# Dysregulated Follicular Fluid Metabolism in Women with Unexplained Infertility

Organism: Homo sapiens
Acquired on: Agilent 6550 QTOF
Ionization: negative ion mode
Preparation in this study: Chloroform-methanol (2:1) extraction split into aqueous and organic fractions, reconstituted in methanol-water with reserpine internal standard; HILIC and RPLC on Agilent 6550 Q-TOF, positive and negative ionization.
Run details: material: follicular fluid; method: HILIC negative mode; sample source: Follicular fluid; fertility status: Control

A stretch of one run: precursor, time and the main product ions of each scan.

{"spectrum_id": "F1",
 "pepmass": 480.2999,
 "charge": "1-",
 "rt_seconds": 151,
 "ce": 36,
 "mz": [255.2263,256.2275,224.0639,257.2311,168.0387],
 "intensity": [100.0,16.0,6.7,3.3,2.7]}

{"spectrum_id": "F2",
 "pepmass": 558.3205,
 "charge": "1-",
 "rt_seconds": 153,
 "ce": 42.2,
 "mz": [283.2572,284.2602,224.0625,281.2397,168.0375,152.9897,225.0652,242.0734,497.4615],
 "intensity": [100.0,23.8,10.9,5.9,5.8,5.3,2.8,2.5,2.4]}

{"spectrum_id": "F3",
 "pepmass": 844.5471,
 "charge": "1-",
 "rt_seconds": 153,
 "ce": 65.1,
 "mz": [168.0378,283.2572,305.2397,303.2254,284.2613,224.0627,255.2216,304.2273,306.2439,256.2257,279.2202,169.0427,281.2423,332.2582,331.2562,122.9781,259.2326],
 "intensity": [100.0,65.8,33.7,29.5,13.1,7.6,5.5,5.4,4.9,3.8,3.7,3.2,3.1,3.1,2.7,2.4,2.2]}

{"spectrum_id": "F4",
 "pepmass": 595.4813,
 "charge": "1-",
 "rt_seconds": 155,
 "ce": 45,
 "mz": [315.2462,279.2263,297.2388,313.2282,316.2520,577.4738,281.2367,595.4794,578.4768,298.2401,280.2281,577.4224,295.2182,143.1007,314.2332,560.4517,542.4589,559.4676],
 "intensity": [100.0,94.5,83.2,49.1,44.6,42.9,35.5,27.1,26.5,23.4,20.1,17.6,16.9,16.6,16.4,15.2,14.8,13.7]}

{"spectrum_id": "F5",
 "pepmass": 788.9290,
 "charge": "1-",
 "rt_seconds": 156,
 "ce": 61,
 "mz": [279.2250,255.2256,168.0378,118.9894,224.0625,253.2108,281.2424],
 "intensity": [100.0,45.5,9.9,3.1,3.1,2.4,2.1]}

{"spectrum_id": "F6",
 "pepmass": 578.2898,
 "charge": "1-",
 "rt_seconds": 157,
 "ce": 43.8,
 "mz": [303.2246,305.2394,224.0638,168.0372,259.2346,152.9920,304.2288,242.0728,306.2440,561.4755,562.4830,516.4730,431.9745,305.1948,166.9945,226.0657,135.0772,425.1070],
 "intensity": [100.0,77.3,56.1,40.4,26.3,25.6,22.3,19.4,14.9,11.6,9.6,9.6,7.4,7.2,7.1,6.8,6.6,6.5]}

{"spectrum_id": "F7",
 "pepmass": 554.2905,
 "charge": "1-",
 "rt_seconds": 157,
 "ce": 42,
 "mz": [279.2253,283.2571,281.2412,224.0625,280.2282,282.2444,168.0396,152.9903,242.0737,495.4469,539.4350,316.9774],
 "intensity": [100.0,83.6,81.7,24.4,22.5,16.7,12.8,7.9,6.5,4.7,4.7,2.0]}

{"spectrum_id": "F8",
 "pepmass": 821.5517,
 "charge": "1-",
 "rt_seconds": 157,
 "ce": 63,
 "mz": [279.2238,168.0384,281.2404,283.2555,280.2295,284.2587,282.2443,224.0624,169.0386,307.2565,255.2276,255.1985,306.2442,225.9761,284.2242,256.2294,303.2238,812.2130],
 "intensity": [100.0,95.4,68.9,67.8,50.9,27.7,20.7,14.9,10.2,7.4,7.1,4.4,4.2,3.9,3.9,3.6,3.5,3.4]}

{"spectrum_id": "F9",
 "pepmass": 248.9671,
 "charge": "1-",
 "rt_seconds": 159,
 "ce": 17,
 "mz": [248.9671,159.0238,173.0872],
 "intensity": [100.0,1.2,0.9]}

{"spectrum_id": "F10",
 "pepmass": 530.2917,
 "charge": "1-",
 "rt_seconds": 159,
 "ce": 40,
 "mz": [255.2269,256.2304,224.0630,168.0398,152.9891,242.0765],
 "intensity": [100.0,13.5,5.9,3.0,2.8,2.2]}

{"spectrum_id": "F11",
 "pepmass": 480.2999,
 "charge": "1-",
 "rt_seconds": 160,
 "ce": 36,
 "mz": [255.2266,256.2296,224.0626,168.0387,152.9915],
 "intensity": [100.0,15.0,4.9,4.2,3.7]}

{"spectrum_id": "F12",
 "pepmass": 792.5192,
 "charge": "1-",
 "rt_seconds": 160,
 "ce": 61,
 "mz": [279.2260,255.2263,281.2401,168.0371,280.2295,256.2285,282.2460,224.0637,283.2573],
 "intensity": [100.0,71.2,42.8,21.2,19.9,14.9,10.5,4.8,3.6]}

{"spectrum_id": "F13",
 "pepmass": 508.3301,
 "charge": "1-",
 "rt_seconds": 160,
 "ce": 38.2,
 "mz": [283.2568,284.2604,224.0633,168.0355,242.0503,152.9900,285.2538],
 "intensity": [100.0,16.7,10.0,4.8,2.7,2.4,2.1]}

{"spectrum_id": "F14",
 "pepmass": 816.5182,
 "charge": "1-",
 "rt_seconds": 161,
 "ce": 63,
 "mz": [255.2263,279.2265,305.2420,168.0377,303.2248,283.2581,281.2403,256.2280,224.0641,304.2311,306.2452,152.9912,280.2294,205.1940,177.0784,122.9809,257.1948,205.1758],
 "intensity": [100.0,81.4,45.5,36.2,27.1,21.7,17.9,11.6,10.3,9.6,5.9,5.6,3.9,2.7,2.7,2.5,2.4,2.4]}

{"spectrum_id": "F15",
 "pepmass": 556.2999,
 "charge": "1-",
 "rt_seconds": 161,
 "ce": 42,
 "mz": [283.2567,281.2411,284.2602,224.0638,279.2250,282.2444,168.0383,152.9897,242.0735,280.2287,541.4500],
 "intensity": [100.0,39.8,17.5,13.7,12.0,9.8,4.6,4.6,4.3,2.6,2.5]}

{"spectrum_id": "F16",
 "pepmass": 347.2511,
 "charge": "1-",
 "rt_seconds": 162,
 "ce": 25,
 "mz": [165.0613,293.1472,180.0809,281.9940,271.1645,171.1137,211.9840,292.0836,194.9841,188.9557,237.9814,204.0944,238.0020,283.9796,220.9694,108.9931,111.0388,291.0131],
 "intensity": [100.0,97.5,96.0,95.4,95.3,78.8,75.5,75.3,69.3,68.2,67.7,65.9,61.8,61.7,58.0,57.3,55.6,55.4]}

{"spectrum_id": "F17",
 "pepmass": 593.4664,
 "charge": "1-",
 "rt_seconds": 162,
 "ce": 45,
 "mz": [279.2259,297.2334,315.2440,575.4582,577.4681,593.4654,559.4601,295.2184,576.4623,280.2305,281.2402,313.2296,316.2458,557.4484,171.0982,578.4798,141.1220,153.1251],
 "intensity": [100.0,87.5,74.4,44.6,41.6,38.8,34.0,28.6,27.3,26.9,26.6,25.8,23.9,22.0,21.1,18.1,17.4,16.9]}

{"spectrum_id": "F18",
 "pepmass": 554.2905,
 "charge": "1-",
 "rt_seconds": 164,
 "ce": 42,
 "mz": [279.2258,281.2414,283.2574,224.0627,280.2298,282.2448,168.0384,152.9917,242.0716,495.4515,539.4346,221.1460,539.4042,261.2070],
 "intensity": [100.0,71.4,59.6,25.9,23.1,19.1,9.9,9.7,6.1,4.8,4.5,2.7,2.6,2.3]}

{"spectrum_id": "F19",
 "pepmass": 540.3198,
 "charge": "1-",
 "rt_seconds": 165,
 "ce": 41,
 "mz": [255.2260,256.2297,224.0641,168.0367,152.9899,256.2041,257.2377,269.2256,113.0220,269.2414,315.2491],
 "intensity": [100.0,16.4,6.7,5.1,4.2,3.5,3.1,2.8,2.6,2.5,2.5]}

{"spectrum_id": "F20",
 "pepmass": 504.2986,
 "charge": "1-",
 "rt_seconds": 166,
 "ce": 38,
 "mz": [279.2263,283.2567,281.2411,280.2302,224.0632,282.2408,152.9933,168.0374,242.0724,136.9660,169.0341,281.1924,443.3395,487.4034,327.9644,149.9834],
 "intensity": [100.0,71.8,66.5,21.9,18.3,15.6,15.5,8.9,3.8,2.7,2.7,2.5,2.4,2.4,2.3,2.0]}

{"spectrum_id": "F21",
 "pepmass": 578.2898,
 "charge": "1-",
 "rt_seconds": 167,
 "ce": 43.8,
 "mz": [303.2234,305.2383,224.0631,152.9917,242.0739,305.2097,168.0362,304.2240,259.2404,292.9684,561.4658,243.0665,306.2378,378.0034,149.1279,298.2378,259.2183,225.0662],
 "intensity": [100.0,57.5,49.1,24.0,21.1,16.2,15.2,14.6,12.0,10.4,8.1,7.4,7.4,7.2,7.0,6.8,6.6,6.2]}

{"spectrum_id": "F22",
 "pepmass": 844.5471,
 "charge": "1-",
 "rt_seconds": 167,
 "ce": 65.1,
 "mz": [168.0384,283.2557,305.2426,303.2256,255.2251,284.2625,259.2381,224.0637,331.2534,152.9907,304.2291,307.2563,281.2423,137.0689,279.2141,306.2448,325.1694,256.2286],
 "intensity": [100.0,45.9,24.3,23.2,7.1,6.8,5.9,5.3,3.7,3.3,3.3,2.9,2.8,2.6,2.6,2.6,2.3,2.3]}

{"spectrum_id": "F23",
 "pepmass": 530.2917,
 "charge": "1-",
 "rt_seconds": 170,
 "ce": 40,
 "mz": [255.2270,256.2289,224.0636,152.9920],
 "intensity": [100.0,14.5,8.5,4.5]}

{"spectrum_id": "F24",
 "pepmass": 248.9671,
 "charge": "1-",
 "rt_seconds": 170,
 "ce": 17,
 "mz": [248.9669,156.1770,137.0268,118.0699,230.0044],
 "intensity": [100.0,2.9,2.0,1.0,0.9]}

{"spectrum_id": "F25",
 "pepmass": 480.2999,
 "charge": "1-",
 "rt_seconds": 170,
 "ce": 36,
 "mz": [255.2259,256.2300,224.0590,168.0356,257.2339],
 "intensity": [100.0,16.2,8.0,5.7,2.1]}

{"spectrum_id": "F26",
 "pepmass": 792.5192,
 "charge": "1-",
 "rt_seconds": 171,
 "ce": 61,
 "mz": [279.2256,255.2259,281.2391,280.2291,168.0378,256.2282,282.2399,224.0626,283.2512,280.1909],
 "intensity": [100.0,66.9,37.7,20.3,18.9,11.4,7.0,5.2,4.8,2.1]}

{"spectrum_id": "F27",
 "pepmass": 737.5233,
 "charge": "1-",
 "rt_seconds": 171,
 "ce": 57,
 "mz": [168.0377,169.0403,687.5329,279.2240],
 "intensity": [100.0,5.0,4.6,2.1]}

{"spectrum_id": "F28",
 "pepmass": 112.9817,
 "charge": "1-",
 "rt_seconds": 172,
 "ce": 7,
 "mz": [112.9808,113.0507],
 "intensity": [100.0,22.1]}

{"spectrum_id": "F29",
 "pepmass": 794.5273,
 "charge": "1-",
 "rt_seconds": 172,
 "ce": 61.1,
 "mz": [281.2418,255.2253,279.2247,168.0370,280.2296,282.2438,256.2276,283.2559,224.0627,112.9810,169.0336,303.2261,256.2030,284.2609,257.2305,184.9994,300.9901,327.0924],
 "intensity": [100.0,71.2,44.6,31.3,24.6,17.6,13.6,9.7,7.5,5.2,4.0,3.6,3.5,3.4,3.3,2.7,2.5,2.3]}

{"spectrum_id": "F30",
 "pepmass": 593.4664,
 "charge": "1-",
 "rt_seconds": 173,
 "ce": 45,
 "mz": [315.2450,279.2224,297.2343,577.4694,313.2282,575.4540,593.4600,171.0968,559.4613,316.2502,557.4480,141.1237,280.2312,201.1054,112.9817,281.2426,113.0923,295.2195],
 "intensity": [100.0,56.4,52.5,50.3,33.5,31.6,30.4,29.3,24.7,23.6,22.3,17.6,15.8,14.0,13.7,12.7,12.4,11.1]}
